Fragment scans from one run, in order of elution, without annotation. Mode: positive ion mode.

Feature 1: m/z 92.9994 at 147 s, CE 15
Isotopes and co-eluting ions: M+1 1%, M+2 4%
(52.0252; 790)
(88.0595; 1000)

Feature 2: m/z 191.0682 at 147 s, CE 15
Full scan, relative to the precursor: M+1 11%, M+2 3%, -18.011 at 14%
(77.0064; 325)
(79.9863; 289)
(86.9891; 277)
(90.9847; 385)
(94.0052; 482)
(95.0584; 313)
(97.0750; 241)
(101.0033; 217)
(101.9965; 325)
(103.0209; 409)
(113.0068; 626)
(115.0170; 407)
(115.0217; 328)
(117.0005; 169)
(129.0341; 253)
(131.0132; 205)
(132.0151; 337)
(133.0289; 1000)
(136.0862; 337)
(158.0617; 434)
(159.0446; 349)
(165.1100; 313)
(172.9718; 337)
(189.0606; 699)

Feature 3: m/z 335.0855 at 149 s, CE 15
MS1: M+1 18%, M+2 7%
(78.9848; 134)
(79.0537; 63)
(81.0691; 87)
(104.9443; 72)
(113.0031; 118)
(116.9986; 114)
(122.9537; 219)
(138.9483; 1000)
(139.9487; 186)
(140.9649; 140)
(156.9579; 428)
(159.0438; 239)
(162.9843; 272)
(163.9829; 62)
(164.9626; 360)
(166.9623; 62)
(176.9648; 60)
(180.9919; 99)
(190.9773; 212)
(191.9787; 64)
(194.9711; 214)
(200.9981; 161)
(201.9957; 86)
(202.9774; 134)
(219.0073; 419)
(220.9896; 76)
(261.0521; 433)
(321.1377; 79)

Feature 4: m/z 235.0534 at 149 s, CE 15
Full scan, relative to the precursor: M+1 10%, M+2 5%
(78.9828; 565)
(91.0016; 147)
(102.8898; 235)
(104.9990; 191)
(106.9949; 103)
(115.0190; 140)
(122.0959; 177)
(122.9559; 375)
(132.9758; 110)
(138.9508; 1000)
(140.9458; 155)
(146.9547; 131)
(156.9540; 110)
(159.0435; 110)
(164.0512; 125)
(168.9939; 221)
(174.9857; 147)
(177.9620; 250)
(178.9792; 118)
(190.9786; 110)
(194.9713; 132)
(201.1025; 169)
(221.1607; 228)
(235.0569; 837)

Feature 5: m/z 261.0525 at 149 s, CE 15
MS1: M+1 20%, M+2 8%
(62.9917; 291)
(91.0528; 303)
(100.0619; 268)
(104.9442; 264)
(107.0593; 244)
(122.9546; 908)
(123.9525; 431)
(124.9491; 442)
(138.9483; 989)
(139.9442; 314)
(144.0707; 279)
(146.9707; 431)
(146.9892; 303)
(147.9533; 279)
(154.9773; 244)
(156.9580; 1000)
(162.9832; 559)
(163.0979; 337)
(164.9804; 733)
(182.9866; 303)
(187.0192; 279)
(200.9982; 419)
(202.0830; 268)
(219.0053; 536)
(219.0134; 710)
(221.0004; 279)
(227.0758; 477)
(246.1269; 231)

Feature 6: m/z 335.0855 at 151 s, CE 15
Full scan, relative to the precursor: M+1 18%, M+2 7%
(78.9832; 49)
(79.0536; 49)
(104.9442; 76)
(116.9994; 59)
(122.9550; 376)
(131.0145; 83)
(138.9485; 1000)
(139.9479; 128)
(140.9448; 115)
(140.9627; 112)
(148.9705; 115)
(156.9582; 440)
(158.9565; 66)
(159.0443; 194)
(162.9848; 371)
(164.9636; 206)
(176.9991; 92)
(188.9985; 76)
(190.9777; 229)
(191.9792; 71)
(194.9686; 58)
(194.9753; 78)
(200.9975; 260)
(202.9762; 101)
(216.9918; 71)
(219.0070; 418)
(220.0092; 75)
(261.0533; 426)

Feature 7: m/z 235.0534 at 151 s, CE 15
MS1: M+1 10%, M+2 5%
(88.9518; 197)
(95.0470; 131)
(97.0750; 117)
(98.0827; 102)
(106.0623; 139)
(113.1044; 117)
(122.9503; 128)
(122.9560; 340)
(131.0564; 109)
(132.0650; 161)
(135.0103; 372)
(136.9724; 394)
(138.9474; 489)
(138.9773; 146)
(139.9487; 204)
(148.9699; 234)
(156.9573; 1000)
(160.9689; 109)
(168.9585; 131)
(172.9634; 204)
(181.1427; 190)
(190.9805; 255)
(192.9946; 168)
(196.8210; 109)
(196.9685; 161)
(235.0510; 263)

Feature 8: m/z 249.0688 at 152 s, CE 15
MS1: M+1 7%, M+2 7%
(51.9213; 559)
(55.9997; 652)
(61.9495; 347)
(71.8949; 365)
(74.0008; 551)
(82.8780; 365)
(86.0570; 551)
(92.8938; 525)
(93.8916; 373)
(95.0050; 390)
(95.8608; 381)
(105.0096; 704)
(105.9055; 534)
(108.9570; 441)
(118.8505; 381)
(126.0324; 373)
(134.0457; 491)
(138.0994; 441)
(138.9169; 398)
(152.1376; 483)
(152.9640; 432)
(176.1802; 525)
(180.9239; 695)
(200.2140; 381)
(202.0427; 483)
(217.2498; 356)
(226.1412; 1000)
(242.7606; 432)

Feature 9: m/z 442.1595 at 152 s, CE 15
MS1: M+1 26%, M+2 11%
(115.0173; 60)
(116.9981; 70)
(123.9544; 60)
(126.1022; 102)
(131.0179; 73)
(135.0036; 73)
(139.0907; 92)
(147.0033; 111)
(159.0434; 1000)
(159.8199; 115)
(160.0451; 245)
(162.9864; 102)
(173.9306; 60)
(197.0780; 70)
(209.9059; 70)
(233.9822; 124)
(242.0030; 67)
(244.1135; 121)
(252.2611; 115)
(285.1371; 64)
(323.7160; 73)
(325.8288; 121)
(336.0865; 162)
(340.8691; 102)
(341.4102; 86)
(373.8273; 166)
(392.1310; 146)
(423.0496; 86)

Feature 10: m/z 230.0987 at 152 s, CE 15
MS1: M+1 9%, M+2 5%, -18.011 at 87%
(73.0484; 453)
(78.9792; 210)
(78.9827; 274)
(89.0062; 212)
(95.0611; 212)
(108.9767; 552)
(120.9787; 340)
(127.0831; 354)
(130.0610; 239)
(138.9804; 1000)
(138.9856; 784)
(140.9644; 198)
(141.0305; 510)
(152.9963; 283)
(155.0023; 566)
(159.0405; 213)
(159.0473; 269)
(160.0491; 396)
(168.9941; 352)
(168.9995; 233)
(170.9909; 312)
(173.1732; 227)
(183.0201; 496)
(187.0040; 283)

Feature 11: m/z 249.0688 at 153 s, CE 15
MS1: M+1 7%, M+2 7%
(52.9928; 211)
(104.9437; 310)
(112.9755; 225)
(122.9597; 1000)
(122.9986; 350)
(132.9720; 197)
(138.9445; 578)
(139.9487; 211)
(140.9657; 280)
(158.0346; 322)
(163.9560; 239)
(165.1323; 225)
(194.9718; 324)
(198.0051; 282)
(224.1781; 831)
(249.0671; 493)

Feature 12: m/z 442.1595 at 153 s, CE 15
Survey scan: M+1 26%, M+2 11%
(78.9831; 404)
(115.0173; 141)
(116.9991; 243)
(119.0121; 127)
(135.0061; 127)
(140.9644; 166)
(149.0786; 175)
(159.0439; 1000)
(160.0466; 86)
(178.0587; 92)
(180.0587; 224)
(182.9144; 127)
(183.1223; 175)
(191.9588; 117)
(219.0047; 92)
(238.7815; 88)
(247.0147; 166)
(253.1685; 190)
(296.1383; 92)
(314.1470; 151)
(335.0809; 127)
(385.1229; 200)
(400.0370; 170)
(400.0503; 102)
(423.3067; 117)

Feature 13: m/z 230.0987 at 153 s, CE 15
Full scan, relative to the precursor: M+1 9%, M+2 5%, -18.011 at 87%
(101.0057; 889)
(108.9722; 311)
(108.9758; 745)
(113.1044; 1000)
(131.0146; 639)
(156.1472; 806)
(158.0738; 444)
(159.0366; 302)
(159.0411; 908)
(160.0467; 832)
(174.1186; 444)
(183.0072; 528)
(211.0589; 472)

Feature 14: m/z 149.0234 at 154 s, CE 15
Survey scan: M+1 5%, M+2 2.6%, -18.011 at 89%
(62.9898; 825)
(77.0027; 494)
(92.9997; 1000)
(114.0881; 925)
(119.0150; 725)
(122.0696; 720)
(132.9939; 475)
(149.0226; 722)

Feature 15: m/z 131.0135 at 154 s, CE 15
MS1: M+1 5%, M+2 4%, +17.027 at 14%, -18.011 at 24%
(116.3925; 1000)

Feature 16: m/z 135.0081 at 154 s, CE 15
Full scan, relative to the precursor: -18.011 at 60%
(78.9863; 1000)

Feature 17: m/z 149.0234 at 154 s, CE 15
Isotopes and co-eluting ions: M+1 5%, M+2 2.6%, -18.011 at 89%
(132.0510; 607)
(132.9910; 1000)
(135.0912; 571)

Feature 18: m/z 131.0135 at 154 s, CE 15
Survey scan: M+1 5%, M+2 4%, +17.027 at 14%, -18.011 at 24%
(62.9903; 652)
(78.9848; 507)
(91.0230; 203)
(107.0136; 1000)

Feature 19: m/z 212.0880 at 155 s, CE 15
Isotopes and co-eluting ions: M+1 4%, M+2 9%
(57.0377; 518)
(60.9626; 345)
(69.0159; 482)
(69.9409; 455)
(70.9303; 418)
(73.0846; 336)
(74.0563; 400)
(84.8990; 455)
(85.0461; 373)
(96.0777; 518)
(100.9440; 364)
(104.9465; 318)
(105.1333; 500)
(110.9502; 300)
(113.0220; 336)
(128.9194; 345)
(131.0135; 391)
(131.8248; 1000)
(140.9634; 390)
(147.8968; 446)
(159.0374; 412)
(160.0881; 391)
(171.1974; 317)
(175.0818; 300)
(179.9424; 309)
(181.1403; 300)
(181.1523; 327)
(192.7801; 364)

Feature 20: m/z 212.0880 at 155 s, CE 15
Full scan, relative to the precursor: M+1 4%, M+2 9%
(79.9834; 362)
(95.1179; 234)
(104.9465; 649)
(122.9536; 724)
(124.9677; 287)
(132.0500; 340)
(133.0439; 1000)
(133.9248; 160)
(136.0836; 189)
(138.9841; 181)
(140.9629; 247)
(140.9681; 224)
(140.9917; 274)
(152.9601; 200)
(157.0417; 383)
(157.0695; 266)
(157.0880; 255)
(168.1273; 372)
(170.0924; 223)
(172.1136; 255)
(180.1400; 202)
(190.8500; 213)
(192.9946; 298)
(197.1733; 351)
(203.8188; 149)

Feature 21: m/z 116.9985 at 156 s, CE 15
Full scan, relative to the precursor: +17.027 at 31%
(51.5513; 574)
(59.5137; 425)
(87.2696; 1000)
(90.2141; 447)

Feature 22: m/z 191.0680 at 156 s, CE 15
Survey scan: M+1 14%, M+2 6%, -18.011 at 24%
(62.9913; 977)
(77.0052; 689)
(78.9859; 844)
(89.0054; 211)
(93.0009; 333)
(93.0425; 189)
(102.0008; 211)
(107.0616; 500)
(111.0280; 367)
(111.0893; 367)
(113.0046; 156)
(115.0174; 259)
(115.0215; 314)
(116.9985; 578)
(129.0350; 633)
(132.0158; 256)
(132.1027; 411)
(133.0296; 378)
(133.0335; 156)
(136.0799; 178)
(141.0322; 167)
(143.0512; 244)
(152.9652; 167)
(159.0443; 1000)
(160.0494; 344)
(162.1132; 778)
(175.1172; 289)

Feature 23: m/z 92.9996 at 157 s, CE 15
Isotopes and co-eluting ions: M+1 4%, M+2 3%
(92.2972; 1000)

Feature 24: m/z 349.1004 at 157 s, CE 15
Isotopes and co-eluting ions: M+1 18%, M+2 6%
(79.0548; 138)
(104.9443; 106)
(122.9553; 488)
(124.0826; 134)
(138.9490; 985)
(139.9473; 101)
(140.9643; 146)
(146.9534; 277)
(156.9573; 174)
(159.0424; 151)
(162.9857; 401)
(164.9845; 154)
(174.9800; 116)
(180.9594; 134)
(182.9866; 199)
(183.9874; 111)
(189.0002; 173)
(190.9767; 542)
(192.9823; 101)
(202.9939; 118)
(207.1164; 118)
(219.0087; 1000)
(232.0932; 108)
(261.0566; 161)
(261.1169; 96)
(262.0531; 111)
(262.0596; 98)
(263.0480; 98)

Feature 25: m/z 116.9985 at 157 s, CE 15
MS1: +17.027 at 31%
(67.0551; 1000)

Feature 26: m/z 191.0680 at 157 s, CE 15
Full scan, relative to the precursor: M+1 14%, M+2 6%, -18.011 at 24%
(70.0536; 548)
(77.0049; 357)
(78.9829; 591)
(89.0059; 405)
(94.9980; 524)
(100.9726; 905)
(105.0179; 690)
(113.1033; 833)
(114.9974; 976)
(116.0204; 611)
(116.9994; 524)
(118.0338; 405)
(125.9771; 333)
(131.0096; 810)
(133.0284; 452)
(136.0833; 786)
(141.0334; 905)
(149.0215; 881)
(149.1065; 738)
(152.1137; 1000)
(157.0279; 473)
(159.0391; 476)
(159.0462; 906)
(160.0412; 500)
(161.0386; 500)

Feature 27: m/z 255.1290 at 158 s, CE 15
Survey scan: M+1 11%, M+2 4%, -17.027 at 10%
(57.0299; 388)
(59.9605; 562)
(63.9621; 537)
(66.0138; 405)
(70.0633; 635)
(74.9328; 446)
(76.9183; 727)
(79.9433; 942)
(93.0462; 521)
(94.0609; 380)
(111.0073; 521)
(128.1171; 512)
(131.0123; 446)
(138.9480; 818)
(143.1828; 405)
(148.0843; 380)
(155.9495; 471)
(156.9404; 413)
(156.9599; 678)
(164.1677; 686)
(172.0650; 529)
(175.9367; 438)
(199.9233; 1000)
(201.8559; 645)
(218.7620; 529)
(219.1373; 562)
(236.1374; 397)
(238.1054; 628)

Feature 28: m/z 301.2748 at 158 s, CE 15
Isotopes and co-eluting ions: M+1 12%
(240.2250; 1000)
(241.2246; 99)
(241.2301; 83)
(242.2335; 51)

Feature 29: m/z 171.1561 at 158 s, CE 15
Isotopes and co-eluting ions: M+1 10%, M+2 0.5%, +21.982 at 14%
(77.0390; 539)
(111.0922; 692)
(125.0380; 487)
(152.1744; 1000)

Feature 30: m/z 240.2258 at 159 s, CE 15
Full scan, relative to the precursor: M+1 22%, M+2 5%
(56.8958; 287)
(122.9745; 196)
(126.9657; 217)
(157.1313; 227)
(171.0778; 258)
(240.2265; 1000)

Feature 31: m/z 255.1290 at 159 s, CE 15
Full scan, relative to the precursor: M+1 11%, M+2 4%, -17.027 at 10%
(127.1140; 1000)
(138.9464; 273)
(155.1320; 227)
(159.0653; 273)
(170.0223; 288)
(173.0880; 439)
(202.0862; 591)
(237.0739; 242)
(250.8034; 364)

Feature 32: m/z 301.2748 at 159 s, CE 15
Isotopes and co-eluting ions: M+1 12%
(138.9507; 85)
(194.0787; 42)
(240.2249; 1000)
(241.2260; 139)

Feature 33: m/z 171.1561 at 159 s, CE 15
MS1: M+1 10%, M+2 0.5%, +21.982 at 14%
(67.0544; 1000)
(74.0974; 732)
(80.0479; 390)
(97.0776; 723)
(133.0326; 488)
(134.0667; 512)

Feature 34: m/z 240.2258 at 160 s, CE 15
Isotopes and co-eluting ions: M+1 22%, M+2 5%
(68.0509; 229)
(99.9474; 639)
(108.9764; 265)
(109.0999; 229)
(146.9547; 287)
(198.1234; 193)
(199.0055; 434)
(237.8937; 205)
(240.2237; 1000)

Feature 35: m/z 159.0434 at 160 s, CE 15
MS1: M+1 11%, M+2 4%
(59.9914; 287)
(62.9890; 249)
(62.9916; 133)
(67.9026; 169)
(72.0251; 427)
(73.0470; 214)
(78.9845; 416)
(81.9411; 314)
(85.0101; 270)
(87.0258; 360)
(89.0412; 169)
(95.9509; 528)
(96.9950; 270)
(100.0331; 225)
(102.9721; 268)
(110.9750; 281)
(113.9224; 382)
(114.1311; 169)
(116.9985; 1000)
(117.0363; 270)
(119.9293; 461)
(124.0133; 225)
(131.0148; 169)
(154.8218; 169)
(159.0419; 562)

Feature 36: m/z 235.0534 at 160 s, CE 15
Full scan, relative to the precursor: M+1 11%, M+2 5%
(78.9850; 563)
(98.0954; 309)
(111.9811; 927)
(121.8326; 873)
(123.9554; 327)
(128.0504; 545)
(138.9488; 436)
(140.9476; 418)
(145.1376; 363)
(149.0499; 1000)
(153.0980; 563)
(156.9615; 473)
(156.9874; 364)
(164.2098; 382)
(192.1340; 382)
(235.0504; 249)
(235.0562; 355)

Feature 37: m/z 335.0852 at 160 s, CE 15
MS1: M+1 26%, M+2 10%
(78.9855; 215)
(79.0535; 219)
(115.0174; 138)
(122.9543; 378)
(130.9583; 180)
(138.1015; 159)
(138.9498; 569)
(139.9484; 442)
(140.9631; 141)
(155.0143; 180)
(156.9580; 708)
(159.0421; 232)
(160.0467; 212)
(162.9850; 385)
(164.9631; 503)
(176.9621; 156)
(177.0012; 389)
(182.9895; 145)
(190.9752; 396)
(194.9732; 442)
(200.9974; 252)
(205.0883; 163)
(219.0069; 1000)
(221.0112; 313)
(248.0198; 138)
(250.9953; 177)
(261.0513; 249)
(292.1213; 138)

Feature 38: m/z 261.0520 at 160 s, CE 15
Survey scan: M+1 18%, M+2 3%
(97.0841; 817)
(100.0659; 500)
(113.1082; 606)
(134.9524; 448)
(138.9490; 1000)
(140.0098; 580)
(143.0050; 553)
(143.1163; 711)
(150.9303; 422)
(158.0137; 448)
(162.9841; 764)
(163.8934; 553)
(164.9854; 580)
(168.1336; 527)
(173.0642; 416)

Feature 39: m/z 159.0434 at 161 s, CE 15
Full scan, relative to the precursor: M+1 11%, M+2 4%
(62.9900; 477)
(78.9860; 480)
(86.0091; 480)
(86.9882; 535)
(86.9922; 1000)
(101.0045; 576)
(113.0046; 512)
(113.0185; 576)
(115.0196; 926)
(129.0335; 704)
(159.0418; 768)

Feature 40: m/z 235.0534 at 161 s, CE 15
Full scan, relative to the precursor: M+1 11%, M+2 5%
(138.9461; 1000)
(138.9512; 467)
(156.9594; 317)
(157.9577; 318)
(158.9591; 178)
(159.0424; 254)
(162.9842; 242)
(164.9654; 292)
(174.9841; 369)
(218.0773; 280)
(235.0552; 296)

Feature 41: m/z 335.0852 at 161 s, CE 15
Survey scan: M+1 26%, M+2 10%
(78.9832; 98)
(85.0101; 84)
(120.9417; 85)
(122.9555; 367)
(131.0147; 96)
(138.9480; 1000)
(139.1233; 65)
(140.9491; 69)
(140.9634; 164)
(148.9681; 151)
(156.9577; 279)
(162.9801; 85)
(162.9850; 314)
(164.9638; 224)
(166.9416; 101)
(166.9586; 99)
(188.9994; 73)
(190.9782; 155)
(194.9719; 168)
(201.0014; 210)
(204.9924; 80)
(210.0130; 120)
(219.0094; 333)
(223.0020; 69)
(236.9269; 82)
(261.0525; 386)
(263.0522; 119)
(335.0876; 67)

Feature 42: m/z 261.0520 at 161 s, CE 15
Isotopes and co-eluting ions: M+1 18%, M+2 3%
(78.9827; 202)
(104.9465; 242)
(122.9538; 1000)
(138.9491; 724)
(146.9901; 160)
(176.9993; 255)
(177.9946; 202)
(180.0332; 202)
(200.9971; 319)
(211.0530; 255)
(219.0078; 170)
(221.0188; 298)

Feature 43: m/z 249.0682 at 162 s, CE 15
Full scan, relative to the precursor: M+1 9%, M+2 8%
(51.9250; 300)
(59.8985; 433)
(66.9431; 600)
(96.0451; 378)
(101.0429; 556)
(101.9713; 1000)
(106.9901; 200)
(110.8773; 200)
(113.0049; 500)
(113.9619; 233)
(116.1477; 211)
(121.9682; 453)
(121.9784; 467)
(122.9525; 308)
(128.9790; 322)
(138.9484; 222)
(153.9871; 500)
(162.9799; 233)
(186.0713; 244)
(190.7782; 256)
(195.1426; 355)
(221.0969; 289)
(222.7558; 355)
(224.0461; 256)
(225.8328; 267)
(228.1569; 433)
(246.8272; 256)
(249.0706; 244)

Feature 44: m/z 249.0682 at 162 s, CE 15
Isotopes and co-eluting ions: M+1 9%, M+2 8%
(53.0272; 841)
(118.0620; 318)
(132.9720; 318)
(134.9972; 1000)
(155.0850; 932)
(191.9276; 477)
(195.9600; 364)
(214.8202; 521)
(224.0245; 455)

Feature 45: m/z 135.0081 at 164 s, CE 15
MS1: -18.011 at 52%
(63.0546; 124)
(67.8975; 193)
(70.0640; 231)
(78.0341; 123)
(79.1122; 134)
(80.9126; 104)
(87.0890; 202)
(92.0120; 425)
(94.0784; 1000)
(116.9287; 142)
(122.1553; 104)
(135.0100; 269)

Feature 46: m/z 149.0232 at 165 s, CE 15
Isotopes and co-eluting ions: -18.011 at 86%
(77.0037; 696)
(131.0173; 783)
(137.0226; 652)
(144.9268; 1000)

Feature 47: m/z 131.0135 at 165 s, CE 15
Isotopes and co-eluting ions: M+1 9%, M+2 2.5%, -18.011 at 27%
(76.0502; 1000)
(131.0123; 124)

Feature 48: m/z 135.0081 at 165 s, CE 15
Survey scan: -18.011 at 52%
(78.9836; 1000)
(119.9851; 374)
(120.9903; 566)
(123.0092; 528)

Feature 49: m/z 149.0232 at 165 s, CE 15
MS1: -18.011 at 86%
(62.9417; 1000)
(78.9842; 174)
(111.0114; 96)
(120.0164; 174)
(122.0296; 341)
(127.1062; 251)

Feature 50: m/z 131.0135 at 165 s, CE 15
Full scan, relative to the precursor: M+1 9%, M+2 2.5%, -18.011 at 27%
(53.0193; 714)
(70.8548; 1000)
(71.0193; 112)
(93.0003; 131)

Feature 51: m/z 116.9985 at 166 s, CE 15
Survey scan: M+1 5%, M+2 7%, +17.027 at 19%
(94.9458; 1000)

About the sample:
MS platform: Waters SYNAPT G2-S
